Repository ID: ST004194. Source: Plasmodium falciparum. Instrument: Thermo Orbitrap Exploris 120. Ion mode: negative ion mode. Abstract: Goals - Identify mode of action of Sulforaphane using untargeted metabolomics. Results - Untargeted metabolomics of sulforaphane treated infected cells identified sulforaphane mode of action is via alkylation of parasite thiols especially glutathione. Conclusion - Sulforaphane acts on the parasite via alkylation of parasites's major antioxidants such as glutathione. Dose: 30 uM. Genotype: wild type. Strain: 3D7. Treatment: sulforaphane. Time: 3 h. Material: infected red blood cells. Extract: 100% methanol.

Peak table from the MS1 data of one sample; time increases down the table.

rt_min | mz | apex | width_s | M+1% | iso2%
12.25 | 729.737 | 1.8e5 | 5 | - | -
12.25 | 958.664 | 1.8e5 | 4 | - | -
12.25 | 925.691 | 1.5e5 | 5 | - | -
12.25 | 260.125 | 1.4e5 | 12 | - | -
12.25 | 876.703 | 1.4e5 | 5 | - | -
12.25 | 849.696 | 1.1e5 | 5 | - | -
12.27 | 620.769 | 6.9e5 | 5 | - | -
12.27 | 380.851 | 5.7e5 | 8 | - | -
12.27 | 642.751 | 4.6e5 | 5 | - | -
12.27 | 740.728 | 4.0e5 | 5 | - | -
12.27 | 762.710 | 3.5e5 | 5 | - | -
12.27 | 489.819 | 3.3e5 | 5 | - | -
12.27 | 549.799 | 2.6e5 | 6 | - | -
12.27 | 609.778 | 2.3e5 | 5 | - | -
12.27 | 571.781 | 2.2e5 | 5 | - | -
12.27 | 631.760 | 2.2e5 | 5 | - | -
12.27 | 669.757 | 2.1e5 | 4 | - | -
12.27 | 680.749 | 1.7e5 | 5 | - | -
12.27 | 691.739 | 1.7e5 | 5 | - | -
12.27 | 800.708 | 1.5e5 | 4 | - | -
12.27 | 811.698 | 1.5e5 | 4 | - | -
12.27 | 789.716 | 1.4e5 | 5 | - | -
12.27 | 346.125 | 1.2e5 | 11 | - | -
12.27 | 702.731 | 1.2e5 | 5 | - | -
12.27 | 882.668 | 1.2e5 | 4 | - | -
12.27 | 429.839 | 1.2e5 | 5 | - | -
12.27 | 822.690 | 1.2e5 | 4 | - | -
12.27 | 418.849 | 6.7e4 | 5 | - | -
12.28 | 522.792 | 7.3e5 | 6 | - | -
12.28 | 544.774 | 7.1e5 | 5 | - | -
12.28 | 664.733 | 4.2e5 | 5 | - | -
12.28 | 342.853 | 3.5e5 | 5 | - | -
12.28 | 686.715 | 3.4e5 | 5 | - | -
12.28 | 462.813 | 2.9e5 | 5 | - | -
12.28 | 451.822 | 2.9e5 | 5 | - | -
12.28 | 593.762 | 2.5e5 | 4 | - | -
12.28 | 511.801 | 2.5e5 | 5 | - | -
12.28 | 784.693 | 2.4e5 | 5 | - | -
12.28 | 484.795 | 2.4e5 | 5 | - | -
12.28 | 362.850 | 2.3e5 | 5 | - | -
12.28 | 604.753 | 2.3e5 | 4 | - | -
12.28 | 533.783 | 2.2e5 | 5 | - | -
12.28 | 440.831 | 2.2e5 | 5 | - | -
12.28 | 473.803 | 2.2e5 | 5 | - | -
12.28 | 582.772 | 2.1e5 | 4 | - | -
12.28 | 331.863 | 1.8e5 | 5 | - | -
12.28 | 615.745 | 1.7e5 | 5 | - | -
12.28 | 391.842 | 1.6e5 | 5 | - | -
12.28 | 724.716 | 1.6e5 | 7 | - | -
12.28 | 653.742 | 1.6e5 | 4 | - | -
12.28 | 828.656 | 1.5e5 | 4 | - | -
12.28 | 795.684 | 1.3e5 | 3 | - | -
12.28 | 675.724 | 1.3e5 | 5 | - | -
12.28 | 183.939 | 1.1e5 | 10 | - | -
12.28 | 746.695 | 1.0e5 | 4 | - | -
12.28 | 817.667 | 1.0e5 | 6 | - | -
12.28 | 757.686 | 9.5e4 | 4 | - | -
12.28 | 362.841 | 7.2e4 | 8 | - | -
12.28 | 319.044 | 7.1e4 | 18 | - | -
12.30 | 300.885 | 7.6e5 | 7 | - | -
12.30 | 424.815 | 5.4e5 | 5 | - | -
12.30 | 531.255 | 4.3e5 | 5 | 24 | 99
12.30 | 340.877 | 4.0e5 | 7 | - | -
12.30 | 566.756 | 3.2e5 | 5 | - | -
12.30 | 413.824 | 2.4e5 | 5 | - | -
12.30 | 435.806 | 2.1e5 | 5 | - | -
12.30 | 555.765 | 2.0e5 | 5 | - | -
12.30 | 495.786 | 2.0e5 | 5 | - | -
12.30 | 806.674 | 1.9e5 | 5 | - | -
12.30 | 626.735 | 1.8e5 | 5 | - | -
12.30 | 395.836 | 1.4e5 | 5 | - | -
12.30 | 672.720 | 1.3e5 | 5 | - | -
12.30 | 735.708 | 1.2e5 | 8 | - | -
12.30 | 200.955 | 9.9e4 | 18 | - | -
12.30 | 637.726 | 9.5e4 | 4 | - | -
12.30 | 537.777 | 8.7e4 | 4 | - | -
12.30 | 665.723 | 8.0e4 | 5 | - | -
12.30 | 608.749 | 7.9e4 | 4 | - | -
12.30 | 442.826 | 7.1e4 | 5 | - | -
12.30 | 679.718 | 7.0e4 | 4 | - | -
12.31 | 508.797 | 3.6e5 | 7 | - | -
12.31 | 388.838 | 3.6e5 | 6 | - | -
12.31 | 530.780 | 2.7e5 | 5 | - | -
12.31 | 355.853 | 2.5e5 | 5 | - | -
12.31 | 406.827 | 2.5e5 | 5 | - | -
12.31 | 399.829 | 2.5e5 | 5 | - | -
12.31 | 417.818 | 2.4e5 | 5 | - | -
12.31 | 713.474 | 2.1e5 | 9 | - | -
12.31 | 366.856 | 1.9e5 | 8 | - | -
12.31 | 477.797 | 1.7e5 | 5 | - | -
12.31 | 344.861 | 1.5e5 | 5 | - | -
12.31 | 548.768 | 1.4e5 | 4 | - | -
12.31 | 373.841 | 1.4e5 | 5 | - | -
12.31 | 572.770 | 1.4e5 | 5 | - | -
12.31 | 470.800 | 1.4e5 | 5 | - | -
12.31 | 741.497 | 1.3e5 | 8 | - | -
12.31 | 459.809 | 1.3e5 | 5 | - | -
12.31 | 419.826 | 1.2e5 | 5 | - | -
12.31 | 488.788 | 1.2e5 | 5 | - | -
12.31 | 154.062 | 1.2e5 | 17 | - | -
